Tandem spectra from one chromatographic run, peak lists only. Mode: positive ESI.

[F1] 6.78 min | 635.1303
MZ <- c(284.991, 299.053, 301.050, 355.059, 356.059, 357.061, 359.057, 378.258, 575.130, 577.110, 599.389, 599.891, 600.391, 600.901, 619.247, 633.151, 633.456, 635.130)
intensity <- c(6, 12, 10, 19, 6, 12, 7, 7, 6, 10, 52, 51, 19, 6, 7, 75, 38, 999)

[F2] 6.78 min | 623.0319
MZ <- c(289.930, 331.943, 351.950, 353.946, 373.957, 393.963, 413.969, 415.967, 455.983, 457.976, 475.989, 477.986, 478.977, 540.004, 541.006, 558.016, 621.400, 623.032)
intensity <- c(67, 97, 71, 45, 38, 195, 116, 122, 166, 47, 184, 358, 38, 892, 89, 257, 328, 999)

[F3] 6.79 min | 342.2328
MZ <- c(198.071, 254.138, 280.156, 295.180, 310.204, 311.208)
intensity <- c(66, 139, 81, 184, 999, 185)

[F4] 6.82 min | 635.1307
MZ <- c(223.046, 301.046, 355.061, 356.060, 357.060, 577.107, 617.118, 618.120, 633.151, 633.463, 635.130)
intensity <- c(9, 7, 7, 10, 16, 5, 12, 9, 50, 5, 999)

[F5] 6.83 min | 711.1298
MZ <- c(355.035, 359.022, 361.017, 364.042, 693.118, 694.119, 695.121, 711.130)
intensity <- c(7, 5, 5, 6, 15, 7, 6, 999)

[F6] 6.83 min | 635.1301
MZ <- c(223.046, 299.052, 301.047, 355.060, 356.060, 357.060, 358.057, 617.116, 618.119, 633.152, 635.130)
intensity <- c(8, 6, 7, 11, 12, 17, 6, 10, 7, 23, 999)

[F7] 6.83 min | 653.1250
MZ <- c(147.041, 149.020, 167.032, 221.067, 225.025, 239.079, 281.037, 299.048, 344.967, 415.030, 416.029, 460.948, 461.947, 462.945, 474.999, 478.957, 479.957, 549.021)
intensity <- c(494, 999, 936, 488, 250, 734, 340, 792, 461, 566, 243, 829, 334, 238, 457, 477, 231, 262)

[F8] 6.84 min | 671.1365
MZ <- c(147.040, 149.020, 167.032, 223.046, 225.026, 239.078, 281.037, 299.049, 344.966, 355.061, 359.019, 400.978, 401.978, 415.030, 418.989, 419.989, 460.947, 489.052)
intensity <- c(272, 574, 509, 374, 280, 316, 288, 793, 364, 358, 352, 783, 284, 586, 999, 427, 321, 340)

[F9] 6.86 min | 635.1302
MZ <- c(225.035, 299.050, 301.049, 355.061, 356.063, 357.058, 358.060, 617.121, 618.117, 619.119, 632.326, 632.434, 633.150, 635.130)
intensity <- c(7, 9, 6, 10, 6, 20, 7, 12, 5, 5, 8, 6, 97, 999)

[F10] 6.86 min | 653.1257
MZ <- c(73.011, 147.042, 149.019, 167.032, 221.066, 239.078, 240.078, 299.049, 300.047, 344.968, 415.031, 460.944, 461.950, 474.997, 478.962, 479.957, 650.141, 651.128)
intensity <- c(238, 263, 999, 989, 623, 683, 221, 810, 216, 593, 621, 723, 343, 366, 377, 215, 191, 382)

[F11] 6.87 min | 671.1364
MZ <- c(147.040, 149.020, 167.033, 223.045, 225.025, 239.078, 299.050, 344.967, 355.061, 359.019, 400.978, 401.977, 415.030, 418.989, 419.989, 460.947, 474.997, 489.052)
intensity <- c(219, 481, 473, 345, 248, 255, 660, 422, 316, 342, 684, 214, 556, 999, 345, 307, 237, 230)

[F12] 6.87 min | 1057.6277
MZ <- c(86.061, 120.049, 374.238, 376.223, 382.226, 570.327, 626.407, 704.393, 706.395, 712.467, 719.893, 720.389, 827.454, 1027.583, 1055.722, 1057.626)
intensity <- c(6, 7, 6, 7, 7, 6, 7, 6, 6, 10, 7, 7, 7, 6, 13, 999)

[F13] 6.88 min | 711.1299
MZ <- c(73.010, 149.018, 167.032, 225.039, 359.033, 594.930, 608.984, 667.603, 693.120, 694.126, 695.117, 708.174, 708.446, 708.480, 708.549, 709.160, 709.550, 711.128)
intensity <- c(12, 14, 10, 12, 10, 28, 9, 12, 22, 9, 14, 35, 9, 14, 24, 19, 35, 999)

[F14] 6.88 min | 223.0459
MZ <- c(93.039, 114.999, 160.930, 169.009, 170.989, 190.981, 191.983, 192.981, 196.954, 207.012, 208.013, 208.992, 214.968)
intensity <- c(81, 80, 66, 74, 68, 902, 86, 74, 72, 593, 307, 999, 90)

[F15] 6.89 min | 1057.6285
MZ <- c(134.070, 146.981, 292.099, 405.276, 485.107, 637.109, 676.401, 712.468, 713.451, 845.551, 922.889, 944.306, 1055.721, 1057.629)
intensity <- c(16, 13, 13, 14, 15, 13, 17, 25, 19, 14, 13, 13, 25, 999)

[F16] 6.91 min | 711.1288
MZ <- c(134.071, 225.033, 360.020, 369.173, 594.933, 595.945, 667.602, 669.347, 693.120, 694.104, 707.471, 708.178, 708.470, 708.536, 709.164, 709.448, 709.554, 711.129)
intensity <- c(10, 10, 10, 11, 16, 19, 15, 15, 27, 17, 14, 45, 10, 25, 51, 11, 17, 999)

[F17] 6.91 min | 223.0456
MZ <- c(131.021, 148.994, 163.013, 190.981, 191.981, 192.964, 196.955, 207.013, 208.019, 208.992, 209.992)
intensity <- c(76, 78, 96, 946, 185, 75, 138, 979, 162, 999, 123)

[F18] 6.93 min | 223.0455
MZ <- c(132.986, 150.999, 160.922, 162.944, 190.983, 191.982, 207.014, 208.012, 208.993)
intensity <- c(58, 96, 61, 62, 453, 123, 999, 62, 913)

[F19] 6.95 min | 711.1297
MZ <- c(149.023, 254.232, 358.245, 375.247, 417.036, 489.299, 528.419, 534.970, 535.972, 667.610, 668.603, 707.953, 708.167, 708.454, 708.549, 709.167, 709.499, 711.129)
intensity <- c(32, 33, 33, 58, 32, 32, 33, 46, 37, 42, 46, 33, 241, 47, 80, 84, 60, 999)

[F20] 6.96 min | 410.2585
MZ <- c(81.035, 98.986, 113.065, 127.023, 129.997, 152.021, 154.037, 168.018, 170.033, 182.033, 192.056, 196.053, 206.072, 210.068, 211.072, 236.085, 345.224, 407.312)
intensity <- c(93, 104, 170, 494, 412, 119, 85, 108, 539, 92, 376, 75, 74, 999, 164, 176, 89, 89)

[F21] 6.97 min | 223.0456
MZ <- c(73.015, 91.026, 138.952, 148.988, 150.996, 169.011, 189.000, 190.981, 191.981, 196.955, 207.011, 208.012, 208.994, 209.993)
intensity <- c(68, 67, 70, 71, 107, 176, 73, 475, 146, 125, 599, 125, 999, 192)

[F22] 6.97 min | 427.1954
MZ <- c(80.910, 91.023, 158.939, 339.214, 341.165, 344.962, 345.216, 353.165, 367.181, 369.239, 371.242, 383.246, 393.196, 395.213, 396.224, 424.264, 425.287, 427.194)
intensity <- c(27, 25, 54, 33, 30, 32, 30, 25, 51, 75, 30, 27, 27, 136, 80, 28, 32, 999)

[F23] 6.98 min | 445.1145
MZ <- c(147.040, 149.023, 167.033, 168.033, 225.026, 233.133, 257.104, 287.152, 301.132, 335.131, 341.010, 342.982, 344.971, 359.018, 360.020, 369.233, 370.240, 424.285)
intensity <- c(99, 120, 202, 85, 259, 178, 106, 183, 88, 88, 278, 92, 102, 476, 205, 999, 409, 164)

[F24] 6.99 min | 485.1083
MZ <- c(181.080, 217.085, 223.045, 225.026, 299.061, 345.215, 346.233, 358.067, 373.952, 423.281, 423.909, 450.290, 482.451, 482.489, 483.226, 483.270, 483.337, 485.107)
intensity <- c(16, 18, 28, 41, 39, 31, 18, 16, 16, 21, 19, 19, 19, 19, 26, 25, 42, 999)

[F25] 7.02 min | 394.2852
MZ <- c(171.092, 177.066, 226.031, 227.045, 228.020, 228.049, 284.029, 284.117, 301.054, 352.236, 364.228, 369.231, 376.284, 392.307, 394.286)
intensity <- c(11, 20, 17, 10, 23, 22, 16, 19, 14, 108, 10, 13, 12, 11, 999)

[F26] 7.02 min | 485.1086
MZ <- c(64.943, 172.100, 187.039, 224.047, 225.035, 301.047, 327.147, 379.176, 391.187, 400.155, 432.165, 482.249, 482.345, 482.377, 482.449, 483.277, 483.356, 485.108)
intensity <- c(14, 14, 16, 36, 17, 26, 17, 20, 15, 15, 17, 61, 15, 28, 17, 38, 54, 999)

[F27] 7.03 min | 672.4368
MZ <- c(87.009, 133.059, 149.019, 167.031, 177.091, 239.079, 283.249, 284.254, 394.288, 460.945, 489.048, 490.056, 534.965, 669.421, 669.521, 670.461, 670.527, 672.436)
intensity <- c(10, 35, 12, 11, 27, 10, 35, 13, 11, 14, 18, 9, 16, 23, 11, 12, 13, 999)

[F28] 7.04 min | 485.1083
MZ <- c(91.021, 187.039, 217.085, 224.047, 225.042, 227.040, 285.003, 299.048, 300.045, 301.049, 451.277, 466.288, 482.248, 482.347, 482.455, 483.259, 483.352, 485.109)
intensity <- c(24, 20, 46, 18, 17, 23, 19, 17, 23, 35, 19, 22, 82, 25, 17, 51, 50, 999)

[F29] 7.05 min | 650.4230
MZ <- c(89.026, 102.038, 133.058, 144.053, 155.075, 177.090, 226.932, 380.220, 534.968, 592.158, 647.162, 647.472, 648.167, 648.325, 648.401, 648.469, 650.422)
intensity <- c(20, 5, 16, 11, 7, 10, 6, 7, 7, 7, 11, 84, 10, 6, 9, 50, 999)

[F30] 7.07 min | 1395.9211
MZ <- c(495.325, 709.452, 713.104, 1395.922)
intensity <- c(7, 15, 5, 999)

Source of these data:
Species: Rivulariaceae (cyanobacteria)
Acquired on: maXis
Method: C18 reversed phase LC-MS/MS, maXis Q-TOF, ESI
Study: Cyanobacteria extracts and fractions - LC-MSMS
